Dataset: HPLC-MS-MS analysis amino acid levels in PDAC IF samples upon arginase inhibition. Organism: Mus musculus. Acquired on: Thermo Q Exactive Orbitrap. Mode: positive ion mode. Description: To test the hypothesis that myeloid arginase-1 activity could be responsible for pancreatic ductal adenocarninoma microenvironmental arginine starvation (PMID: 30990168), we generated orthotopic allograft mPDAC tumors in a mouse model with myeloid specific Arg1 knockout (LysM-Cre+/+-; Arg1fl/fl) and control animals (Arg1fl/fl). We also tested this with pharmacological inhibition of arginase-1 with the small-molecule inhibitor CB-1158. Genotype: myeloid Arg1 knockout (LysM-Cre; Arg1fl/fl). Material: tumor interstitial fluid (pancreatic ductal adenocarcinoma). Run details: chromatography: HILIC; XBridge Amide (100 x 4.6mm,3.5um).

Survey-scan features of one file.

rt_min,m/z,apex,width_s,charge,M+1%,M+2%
0.20,141.1385,7.2e4,14,-,-,-
0.23,167.1542,3.8e4,23,-,-,-
0.25,185.1647,3.1e4,22,-,-,-
0.51,83.0688,2.4e4,33,-,-,-
0.95,146.0188,2.0e5,192,-,-,-
1.10,116.0706,5.9e5,111,-,-,-
1.41,123.0552,3.9e5,39,-,-,-
1.96,138.9064,2.9e4,8,-,-,-
2.06,116.0706,5.6e5,17,-,-,-
2.24,83.0515,2.5e4,30,-,-,-
2.29,123.0552,4.0e5,15,-,-,-
2.63,116.0706,5.7e5,59,-,-,-
2.94,83.0577,8.9e4,29,-,-,-
3.18,491.2916,4.5e4,13,1,33,-
3.20,234.1851,1.0e5,16,1,17,-
3.25,461.1964,5.7e4,9,1,25,-
3.25,483.1784,3.4e4,8,-,-,-
3.25,499.1523,2.4e4,8,-,-,-
3.28,492.3235,2.3e5,12,1,29,8
3.28,83.0638,3.4e4,16,-,-,-
3.30,132.0992,2.8e4,11,-,-,-
3.33,440.2672,1.5e5,15,1,22,-
3.33,475.2967,3.1e4,15,-,-,-
3.33,433.1534,2.8e4,10,-,-,-
3.33,476.0675,2.8e4,9,-,-,-
3.36,483.6459,4.5e4,11,3,79,-
3.36,446.3979,2.7e4,7,-,-,-
3.36,458.3143,2.6e4,6,-,-,-
3.38,389.2534,3.5e4,9,3,84,-
3.38,405.2729,3.2e4,7,-,-,-
3.40,431.3827,2.6e5,9,1,18,-
3.40,429.3723,2.6e5,9,-,-,-
3.40,444.2973,9.6e4,14,-,-,-
3.40,361.2734,5.4e4,13,-,-,-
3.40,371.3154,5.3e4,14,-,-,-
3.40,462.3237,4.8e4,9,-,-,-
3.40,420.2766,3.9e4,4,-,-,-
3.40,454.2466,3.6e4,10,-,-,-
3.40,405.5240,3.0e4,9,-,-,-
3.40,430.2820,2.9e4,7,-,-,-
3.40,420.3185,2.7e4,12,-,-,-
3.43,480.1563,1.6e5,10,1,44,26
3.43,379.2376,1.5e5,10,-,-,-
3.43,263.1278,1.3e5,24,-,-,-
3.43,490.3439,9.5e4,11,1,34,-
3.43,488.3245,9.4e4,11,-,-,-
3.43,371.1009,8.4e4,11,1,34,-
3.43,463.1296,8.2e4,9,-,-,-
3.43,337.2737,8.0e4,19,-,-,-
3.43,488.3939,7.1e4,10,-,-,-
3.43,368.3888,6.2e4,7,-,-,-
3.43,488.4327,5.5e4,14,-,-,-
3.43,445.6357,5.4e4,9,3,77,-
3.43,411.1705,5.1e4,6,-,-,-
3.43,312.3259,4.0e4,6,-,-,-
3.43,486.4511,3.9e4,9,-,-,-
3.43,470.2446,3.9e4,10,-,-,-
3.43,223.0635,3.3e4,9,-,-,-
3.43,442.2885,3.2e4,6,-,-,-
3.43,374.3626,3.2e4,16,-,-,-
3.43,308.0431,3.1e4,9,-,-,-
3.43,311.2577,2.9e4,6,-,-,-
3.43,318.3001,2.8e4,6,-,-,-
3.45,366.3727,6.1e5,11,1,23,-
3.45,340.3571,2.5e5,11,1,32,-
3.45,416.2670,2.3e5,13,-,-,-
3.45,462.1460,2.2e5,14,1,38,19
3.45,369.3513,1.4e5,15,1,40,-
3.45,338.3585,7.4e4,7,-,-,-
3.45,460.3623,6.6e4,11,-,-,-
3.47,209.1534,2.5e5,11,-,-,-
3.47,360.1802,2.0e5,13,-,-,-
3.47,444.3793,1.7e5,10,-,-,-
3.47,343.1537,1.6e5,11,-,-,-
3.47,365.2218,1.6e5,13,1,32,-
3.47,198.1851,1.4e5,13,-,-,-
3.47,173.1324,1.3e5,11,-,-,-
3.47,208.1695,1.1e5,8,-,-,-
3.47,191.1429,1.1e5,15,-,-,-
3.47,419.3150,1.0e5,36,-,-,-
3.47,163.1480,9.2e4,11,-,-,-
3.47,336.3105,9.1e4,22,-,-,-
3.47,321.3150,9.0e4,10,-,-,-
3.47,272.2220,8.1e4,13,-,-,-
3.47,428.1981,7.4e4,10,-,-,-
3.47,245.1746,6.9e4,7,-,-,-
3.47,227.1641,6.2e4,10,-,-,-
3.47,181.1586,5.9e4,10,-,-,-
3.47,381.1101,4.3e4,6,-,-,-
3.50,226.1800,6.8e5,11,1,14,-
3.50,396.3946,2.4e5,10,-,-,-
3.50,376.2970,1.9e5,7,-,-,-
3.50,163.0752,1.5e5,8,-,-,-
3.50,386.3264,1.4e5,10,-,-,-
3.50,421.2325,1.4e5,13,-,-,-
3.50,403.1105,1.3e5,17,-,-,-
3.50,209.1773,1.2e5,10,-,-,-
3.50,387.1370,1.1e5,17,-,-,-
3.50,373.1211,8.3e4,15,-,-,-
3.50,344.2250,7.8e4,13,-,-,-
